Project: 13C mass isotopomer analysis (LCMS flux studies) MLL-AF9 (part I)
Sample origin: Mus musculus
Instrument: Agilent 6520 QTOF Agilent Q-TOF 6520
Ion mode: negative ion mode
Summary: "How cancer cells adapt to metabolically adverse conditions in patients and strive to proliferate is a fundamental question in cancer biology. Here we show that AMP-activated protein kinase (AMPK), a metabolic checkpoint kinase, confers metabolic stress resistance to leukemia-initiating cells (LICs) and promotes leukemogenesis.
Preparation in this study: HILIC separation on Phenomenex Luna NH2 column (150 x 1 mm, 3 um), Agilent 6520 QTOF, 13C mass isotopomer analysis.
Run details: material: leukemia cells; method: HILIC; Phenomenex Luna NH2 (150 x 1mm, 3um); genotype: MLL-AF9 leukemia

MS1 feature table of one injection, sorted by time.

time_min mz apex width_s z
2.36 1035.691 2.3e3 4 -
2.36 804.538 2.0e3 16 -
2.36 778.524 1.9e3 5 -
2.36 594.962 1.7e3 6 -
2.36 164.035 1.5e3 7 -
2.36 125.036 1.5e3 6 -
2.36 1111.622 1.3e3 4 -
2.36 1097.642 1.2e3 4 -
2.37 616.289 5.2e3 8 1
2.37 1039.681 5.2e3 6 -
2.37 680.448 4.8e3 9 1
2.37 134.047 4.3e3 8 -
2.37 241.082 3.2e3 10 -
2.37 1065.703 1.7e3 4 -
2.37 1014.654 1.7e3 4 -
2.37 494.968 1.5e3 12 -
2.37 430.974 1.5e3 16 -
2.37 1042.688 1.3e3 4 -
2.39 334.057 2.7e3 8 -
2.39 356.103 2.3e3 7 -
2.39 296.080 1.9e3 6 -
2.39 153.991 1.8e3 16 -
2.39 620.425 1.7e3 17 -
2.39 380.977 1.4e3 20 -
2.39 634.259 1.4e3 6 -
2.41 494.358 5.7e3 6 1
2.41 656.404 5.2e3 10 1
2.41 586.367 3.6e3 9 -
2.41 374.139 1.8e3 5 -
2.41 444.971 1.2e3 19 -
2.42 806.556 4.9e3 16 1
2.42 588.374 3.5e3 9 1
2.42 832.566 3.3e3 25 1
2.42 614.397 3.1e3 9 1
2.42 682.430 2.8e3 12 1
2.42 706.470 2.2e3 12 1
2.42 612.416 2.0e3 7 -
2.42 708.443 2.0e3 8 -
2.42 732.496 1.7e3 10 -
2.42 197.806 1.5e3 33 -
2.42 777.562 1.3e3 9 -
2.44 489.277 5.3e3 6 1
2.44 742.534 4.8e3 28 -
2.44 758.500 2.8e3 25 1
2.44 756.500 2.8e3 30 -
2.44 230.985 2.0e3 20 -
2.44 734.460 1.7e3 9 1
2.44 790.587 1.7e3 12 -
2.44 696.177 1.3e3 51 -
2.44 394.973 1.2e3 17 -
2.44 852.554 1.2e3 32 -
2.46 590.361 5.1e3 7 1
2.46 845.628 2.7e3 14 -
2.46 433.141 2.2e3 8 -
2.46 443.231 1.8e3 13 -
2.46 497.254 1.8e3 12 -
2.46 330.976 1.5e3 30 -
2.46 818.568 1.4e3 11 -
2.46 757.512 1.2e3 5 -
2.46 849.613 1.2e3 7 -
2.46 778.540 1.2e3 21 -
2.47 670.421 2.1e3 10 1
2.47 776.555 1.9e3 15 -
2.47 792.559 1.8e3 5 1
2.47 305.082 1.8e3 6 -
2.47 658.414 1.6e3 8 -
2.47 694.460 1.6e3 10 1
2.49 335.225 4.5e3 6 -
2.49 673.480 2.9e3 25 -
2.49 349.240 2.5e3 5 -
2.49 743.538 2.3e3 20 -
2.49 263.045 2.0e3 17 -
2.49 249.973 1.6e3 22 -
2.49 293.054 1.4e3 8 -
2.49 696.439 1.2e3 12 -
2.51 752.552 5.0e3 99 -
2.51 351.220 3.4e3 7 -
2.51 820.615 2.6e3 9 -
2.51 642.426 2.3e3 11 1
2.51 280.982 2.2e3 8 -
2.51 466.154 2.0e3 10 -
2.51 439.272 1.5e3 7 -
2.51 881.509 1.5e3 7 -
2.51 572.380 1.4e3 11 -
2.51 483.298 1.2e3 6 -
2.52 647.463 3.7e3 26 1
2.52 247.042 3.2e3 9 -
2.52 425.258 2.5e3 5 -
2.52 368.243 2.4e3 15 -
2.52 485.280 2.3e3 8 -
2.52 368.976 2.2e3 6 -
2.52 669.291 2.0e3 11 -
2.52 556.314 2.0e3 7 -
2.52 581.076 1.5e3 24 -
2.52 883.517 1.2e3 9 -
2.54 552.273 4.5e3 7 -
2.54 768.547 4.4e3 20 -
2.54 775.458 2.6e3 6 -
2.54 172.957 2.5e3 25 -
2.54 798.532 1.8e3 5 -
2.54 469.284 1.5e3 6 -
2.54 645.446 1.2e3 26 -
2.54 624.418 1.2e3 14 -
2.56 258.920 2.3e3 15 -
2.56 674.495 1.7e3 26 -
2.56 411.243 1.6e3 7 -
2.57 250.145 4.1e3 7 1
2.57 809.527 3.1e3 20 -
2.57 772.492 3.0e3 14 1
2.57 835.541 2.9e3 9 -
2.57 397.232 2.8e3 7 -
2.57 619.427 1.8e3 23 -
2.57 180.989 1.5e3 26 -
2.57 463.290 1.3e3 8 -
2.57 856.544 1.3e3 14 -
2.59 309.173 5.6e3 6 1
2.59 815.492 2.7e3 7 -
2.59 130.992 1.7e3 29 -
2.61 837.543 2.0e3 10 1
2.61 479.171 1.3e3 8 -
2.62 417.211 3.2e3 8 -
2.62 349.204 2.5e3 6 -
2.62 420.090 2.0e3 8 -
2.62 799.527 1.2e3 17 -
2.62 858.571 1.2e3 19 -
2.62 211.081 1.2e3 6 -
2.64 283.065 3.9e3 6 -
2.64 785.516 2.8e3 28 -
2.64 780.538 1.7e3 38 -
2.64 256.061 1.6e3 10 -
2.64 404.151 1.5e3 11 -
2.64 799.514 1.2e3 7 1
2.64 258.063 1.2e3 30 -
2.66 686.436 2.2e3 11 -
2.66 583.266 1.9e3 7 1
2.66 649.388 1.4e3 7 -
2.66 713.452 1.2e3 11 1
2.67 766.491 2.5e3 7 -
2.67 383.141 2.4e3 9 -
2.67 813.537 2.0e3 19 -
2.69 684.437 4.2e3 18 -
2.69 765.472 4.1e3 9 -
2.69 708.481 2.8e3 13 1
2.69 787.513 2.7e3 13 1
2.69 304.064 1.9e3 31 -
2.69 472.343 1.7e3 8 -
2.69 432.278 1.4e3 7 -
2.69 263.051 1.2e3 9 -
2.71 729.474 4.8e3 11 1
2.71 569.253 4.1e3 9 1
2.71 406.262 3.1e3 10 1
2.71 836.551 2.3e3 10 1
2.71 789.526 2.2e3 30 1
2.71 806.547 2.0e3 13 -
2.71 446.345 1.8e3 4 -
2.71 258.919 1.7e3 15 -
2.71 790.540 1.5e3 27 -
2.72 784.517 3.6e3 54 -
2.72 834.580 3.6e3 34 1
2.72 369.126 2.8e3 6 1
2.72 528.303 2.2e3 7 -
2.72 321.178 1.9e3 5 -
2.72 741.472 1.6e3 13 -
2.72 272.095 1.4e3 14 -
2.72 795.311 1.4e3 9 1
2.72 849.627 1.3e3 15 -
2.74 710.455 5.2e3 20 1
2.74 526.292 2.9e3 9 -
2.74 704.471 1.3e3 5 -
2.74 249.972 1.3e3 12 -
2.74 307.157 1.2e3 9 -
2.76 302.065 3.6e3 28 1
2.76 369.244 2.1e3 10 -
2.76 466.152 1.8e3 8 -
2.76 845.621 1.6e3 16 -
2.76 781.530 1.3e3 12 -
2.76 392.281 1.3e3 9 -
2.77 768.536 4.7e3 13 -
2.77 390.270 3.9e3 8 -
2.77 734.496 3.2e3 22 1
2.77 805.508 2.4e3 13 -
2.77 558.240 2.3e3 9 -
2.77 245.065 1.9e3 21 -
2.77 337.184 1.6e3 8 -
2.77 388.250 1.5e3 8 -
2.77 326.032 1.5e3 12 -
2.77 293.173 1.4e3 5 -
2.79 869.530 5.4e3 19 1
2.79 244.064 3.8e3 27 -
2.79 541.224 3.6e3 6 -
2.79 739.479 1.3e3 8 -
2.79 860.583 1.2e3 14 -
2.81 536.249 3.3e3 10 1
2.81 520.259 3.3e3 10 1
2.81 504.307 3.0e3 7 1
2.81 691.455 2.9e3 11 -
2.81 283.047 2.3e3 19 -
2.81 498.261 1.3e3 16 -
2.81 230.985 1.2e3 92 -
2.81 937.574 1.2e3 8 -
